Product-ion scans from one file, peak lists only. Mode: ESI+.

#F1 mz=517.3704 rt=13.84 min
118.124 17
377.017 10
517.372 100

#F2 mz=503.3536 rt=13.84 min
130.163 32
303.119 24
335.147 22
397.298 17
441.127 25
485.343 18
501.341 10
501.384 19
503.349 18
503.353 100
503.356 82
503.360 33

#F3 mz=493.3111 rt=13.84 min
132.992 19
155.069 20
266.129 21
447.185 12
491.353 12
493.310 100
493.313 76
493.317 53

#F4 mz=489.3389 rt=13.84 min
255.061 4
389.135 3
403.975 5
414.238 2
487.295 2
489.338 100
489.341 93
489.345 42

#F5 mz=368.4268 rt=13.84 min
201.244 8
324.327 14
324.333 2
325.335 5
327.202 9
327.208 7
368.426 43
368.429 100

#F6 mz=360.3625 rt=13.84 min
119.085 25
119.087 29
360.363 100
360.366 44

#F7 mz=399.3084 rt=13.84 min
121.104 14
315.158 12
399.306 47
399.310 36
399.313 100

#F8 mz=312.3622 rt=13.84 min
312.255 2
312.364 100
312.367 96
312.372 18

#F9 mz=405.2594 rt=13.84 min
98.034 7
123.019 5
144.045 7
152.066 3
192.142 9
221.001 1
223.054 4
249.971 2
306.139 5
405.259 33
405.262 53
405.265 100

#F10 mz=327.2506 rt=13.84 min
171.149 13
207.215 18
239.257 29
281.262 14
287.913 3
327.248 44
327.250 100
327.253 81

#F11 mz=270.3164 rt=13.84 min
186.224 1
186.226 1
270.319 100

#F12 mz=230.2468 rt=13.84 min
114.131 24
212.245 25
212.249 48
230.248 100

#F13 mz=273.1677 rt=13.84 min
271.849 3
272.151 8
272.159 7
273.038 3
273.135 5
273.169 49
273.172 100
273.174 69

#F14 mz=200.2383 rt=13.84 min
116.144 9
116.146 6
117.149 1
200.238 71
200.241 100

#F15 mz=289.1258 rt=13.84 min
243.081 2
289.124 56
289.129 100

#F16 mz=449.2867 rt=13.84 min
95.047 8
98.034 2
106.066 6
143.017 7
156.080 6
164.131 1
171.201 2
191.829 5
212.240 6
313.194 6
321.244 5
363.191 2
382.168 5
383.145 7
408.181 4
416.166 4
417.166 6
445.349 6
447.158 4
447.269 6
447.329 6
449.283 31
449.286 42
449.289 56
449.293 100

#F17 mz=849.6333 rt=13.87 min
96.920 28
126.127 36
130.159 75
141.102 53
185.057 35
185.117 27
185.162 29
185.166 20
185.169 80
185.171 21
186.058 21
186.150 36
186.153 27
186.222 33
186.224 15
186.226 71
186.228 38
187.096 100
187.098 40
187.111 30
188.128 29
189.027 24
436.278 5
685.427 12
685.456 9
701.414 20
731.704 4
785.568 4
847.617 10

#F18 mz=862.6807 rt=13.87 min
200.238 89
200.241 100
201.242 4
201.244 14
201.246 8
201.248 2

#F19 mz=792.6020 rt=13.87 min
128.146 7
129.105 3
130.161 100
131.163 8
132.104 3
792.604 5

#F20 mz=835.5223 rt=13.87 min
107.970 4
134.093 4
171.068 3
173.079 30
173.081 100
173.083 68
173.087 16
174.083 4
174.085 10
174.087 4
561.531 4
649.470 2
650.425 3
685.431 4
685.435 8
685.439 4
701.406 4
701.410 4
704.439 3
727.585 3
766.625 3
833.620 4
833.665 4
835.514 6
835.528 3

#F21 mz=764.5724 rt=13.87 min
100.112 3
101.072 38
102.093 44
102.128 100
103.132 8

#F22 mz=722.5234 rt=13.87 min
109.103 4
133.100 5
200.238 3
201.239 4
607.390 1
608.399 1
663.451 37
663.459 25
664.461 17
665.463 9
666.409 1
667.242 2
677.477 3
685.427 3
685.443 7
720.544 4
720.590 1
722.530 100

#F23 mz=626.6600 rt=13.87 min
534.597 5
626.651 15
626.655 19
626.659 100
626.663 54
626.667 34

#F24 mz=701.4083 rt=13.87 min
315.197 1
699.632 1
701.414 100

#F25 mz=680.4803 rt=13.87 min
607.394 5
663.455 100
664.461 31
665.463 5

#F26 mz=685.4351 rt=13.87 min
685.439 100
685.468 2

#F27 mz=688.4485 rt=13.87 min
686.441 100
686.474 3
688.450 7

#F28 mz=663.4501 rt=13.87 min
123.945 3
147.121 3
286.804 1
495.274 2
496.840 1
551.321 8
551.336 8
552.335 3
607.390 17
607.401 13
608.399 10
609.381 3
663.455 100

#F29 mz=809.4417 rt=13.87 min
661.425 5
743.102 4
807.438 6
809.447 100

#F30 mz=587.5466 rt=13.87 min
128.146 11
130.161 31
272.329 11
311.259 16
587.548 100

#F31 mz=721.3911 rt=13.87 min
126.068 7
127.039 16
142.062 5
149.020 3
155.072 7
157.088 11
520.226 3
583.056 10
634.166 7
639.373 8
685.241 2
708.501 1
719.386 4
719.467 4
721.384 22
721.388 36
721.392 100
721.396 76
721.401 47

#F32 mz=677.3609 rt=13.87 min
110.034 12
142.062 13
155.072 5
405.284 8
508.143 10
609.339 20
610.341 9
610.353 7
611.349 12
673.395 4
675.357 3
677.366 100

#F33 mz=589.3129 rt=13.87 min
110.032 6
110.034 17
111.048 7
112.051 9
112.922 5
127.078 10
140.082 10
142.062 18
171.064 13
171.066 10
227.044 11
405.692 8
486.256 9
493.225 5
520.320 8
589.311 16
589.319 100

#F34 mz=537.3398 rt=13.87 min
98.034 7
125.098 6
157.082 8
503.328 6
537.341 100
537.345 91

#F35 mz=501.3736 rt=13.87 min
101.071 16
102.092 25
102.093 12
102.128 100
102.130 17
102.132 14
130.134 11
217.181 9
359.209 5
400.235 6
432.254 7
434.264 5
443.334 15
485.211 5
485.350 9
486.346 9
499.369 13
501.373 49
501.376 74
501.380 78

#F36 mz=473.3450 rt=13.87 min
331.961 6
431.170 8
455.187 7
473.345 100

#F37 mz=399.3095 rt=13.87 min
121.068 1
130.087 7
133.087 6
133.094 3
133.107 3
271.159 6
358.203 6
379.014 5
383.281 5
399.306 45
399.310 100
399.313 70

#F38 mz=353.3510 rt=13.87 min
266.286 14
353.351 29
353.354 100

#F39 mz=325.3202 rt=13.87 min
97.101 32
282.320 35
325.321 37
325.324 100

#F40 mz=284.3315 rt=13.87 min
268.302 18
284.331 94
284.334 100

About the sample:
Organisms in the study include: Penicillium atramentosum, Vibrio cholerae O1 biovar El Tor
Acquired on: timsTOF fleX
Preparation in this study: LC-TIMS-MS/MS and MALDI-TIMS-qTOF imaging on a timsTOF fleX; samples at 1 mg/mL in methanol.
Method: timsTOF fleX
Study: TIMSCONVERT Raw Data LC-TIMS-MS/MS MALDI-TIMS-qTOF-DD MAALDI-TIMS-qTOF-IMS
